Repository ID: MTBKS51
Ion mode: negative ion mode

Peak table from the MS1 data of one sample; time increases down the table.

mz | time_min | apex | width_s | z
113.930 | 15.03 | 1.7e1 | 4 | -
184.857 | 15.03 | 1.4e1 | 4 | -
457.314 | 15.03 | 1.2e1 | 4 | -
846.618 | 15.03 | 1.2e1 | 4 | -
433.341 | 15.04 | 1.6e1 | 5 | -
208.826 | 15.04 | 1.9e1 | 6 | -
701.507 | 15.04 | 1.6e1 | 5 | -
885.672 | 15.05 | 2.1e1 | 4 | -
352.288 | 15.06 | 2.0e1 | 7 | -
795.626 | 15.06 | 1.8e1 | 6 | -
125.874 | 15.06 | 1.6e1 | 9 | -
441.329 | 15.06 | 1.1e1 | 5 | -
310.737 | 15.06 | 9.1e0 | 3 | -
793.627 | 15.07 | 2.8e1 | 3 | -
162.838 | 15.07 | 2.7e1 | 11 | -
161.868 | 15.08 | 1.9e1 | 6 | -
264.167 | 15.08 | 1.6e1 | 6 | -
174.830 | 15.09 | 5.8e1 | 16 | -
933.622 | 15.09 | 1.0e1 | 4 | -
996.577 | 15.09 | 1.1e1 | 6 | -
642.417 | 15.10 | 2.3e1 | 5 | -
713.176 | 15.10 | 2.1e1 | 6 | -
102.933 | 15.10 | 1.4e1 | 5 | -
437.336 | 15.11 | 2.9e1 | 6 | -
114.930 | 15.11 | 2.2e1 | 4 | -
184.862 | 15.11 | 1.4e1 | 4 | -
509.326 | 15.11 | 1.4e1 | 6 | -
197.806 | 15.12 | 3.5e1 | 16 | -
195.809 | 15.12 | 2.8e1 | 5 | -
160.846 | 15.12 | 2.8e1 | 5 | -
349.238 | 15.12 | 1.8e1 | 7 | -
113.926 | 15.12 | 1.5e1 | 5 | -
832.598 | 15.12 | 1.5e1 | 5 | -
913.665 | 15.13 | 1.3e1 | 4 | -
1057.525 | 15.13 | 1.0e1 | 5 | -
101.933 | 15.14 | 2.8e1 | 11 | -
125.925 | 15.14 | 2.8e1 | 19 | -
667.508 | 15.14 | 2.1e1 | 7 | -
411.271 | 15.14 | 1.4e1 | 5 | -
406.274 | 15.15 | 6.1e1 | 6 | -
199.853 | 15.15 | 3.9e1 | 7 | -
481.328 | 15.15 | 3.2e1 | 10 | -
930.651 | 15.15 | 1.7e1 | 3 | -
900.705 | 15.15 | 1.7e1 | 4 | -
163.867 | 15.15 | 1.6e1 | 6 | -
990.570 | 15.15 | 1.5e1 | 6 | -
697.486 | 15.15 | 3.5e1 | 4 | 1
138.869 | 15.15 | 3.2e1 | 5 | -
195.813 | 15.15 | 3.0e1 | 5 | -
407.268 | 15.15 | 2.6e1 | 6 | -
670.515 | 15.15 | 2.4e1 | 4 | -
325.182 | 15.16 | 5.5e1 | 19 | -
793.595 | 15.16 | 3.5e1 | 5 | -
352.279 | 15.16 | 1.4e1 | 6 | -
887.685 | 15.17 | 5.8e1 | 5 | -
886.671 | 15.18 | 2.6e1 | 7 | -
125.876 | 15.18 | 1.3e1 | 5 | -
497.332 | 15.19 | 1.6e1 | 4 | -
684.504 | 15.20 | 3.4e1 | 3 | -
162.843 | 15.20 | 3.1e1 | 6 | -
899.670 | 15.20 | 2.9e1 | 3 | -
138.874 | 15.20 | 1.9e1 | 4 | -
944.660 | 15.20 | 1.9e1 | 7 | -
713.188 | 15.20 | 1.8e1 | 9 | -
406.267 | 15.21 | 7.3e1 | 11 | -
915.677 | 15.21 | 6.1e1 | 16 | -
117.926 | 15.21 | 5.6e1 | 18 | -
118.929 | 15.21 | 1.4e1 | 5 | -
118.902 | 15.22 | 1.9e1 | 6 | -
199.806 | 15.23 | 1.7e1 | 4 | -
1027.561 | 15.24 | 2.1e1 | 2 | -
494.103 | 15.25 | 4.7e1 | 12 | -
917.677 | 15.25 | 3.1e1 | 5 | -
1026.528 | 15.25 | 2.7e1 | 7 | -
161.864 | 15.25 | 1.2e1 | 7 | -
915.687 | 15.26 | 7.0e1 | 5 | -
832.648 | 15.26 | 1.5e1 | 4 | -
685.519 | 15.26 | 3.4e1 | 6 | -
219.844 | 15.26 | 2.4e1 | 4 | -
714.183 | 15.26 | 1.5e1 | 5 | -
485.289 | 15.27 | 5.0e1 | 6 | -
199.854 | 15.27 | 3.5e1 | 4 | -
794.598 | 15.27 | 2.1e1 | 5 | -
507.359 | 15.27 | 1.7e1 | 7 | -
125.873 | 15.27 | 1.3e1 | 5 | -
465.342 | 15.28 | 4.4e1 | 6 | -
127.872 | 15.28 | 1.2e1 | 6 | -
831.624 | 15.29 | 3.4e1 | 4 | -
886.680 | 15.29 | 3.0e1 | 4 | -
929.694 | 15.29 | 2.6e1 | 4 | -
698.492 | 15.29 | 2.4e1 | 4 | -
900.674 | 15.29 | 2.4e1 | 5 | -
208.826 | 15.29 | 2.2e1 | 3 | -
833.638 | 15.29 | 8.6e0 | 5 | -
669.493 | 15.30 | 4.9e1 | 4 | -
697.499 | 15.30 | 4.5e1 | 9 | -
136.894 | 15.30 | 3.3e1 | 7 | -
931.707 | 15.30 | 1.9e1 | 6 | -
930.672 | 15.30 | 1.8e1 | 7 | -
206.825 | 15.30 | 1.2e1 | 3 | -
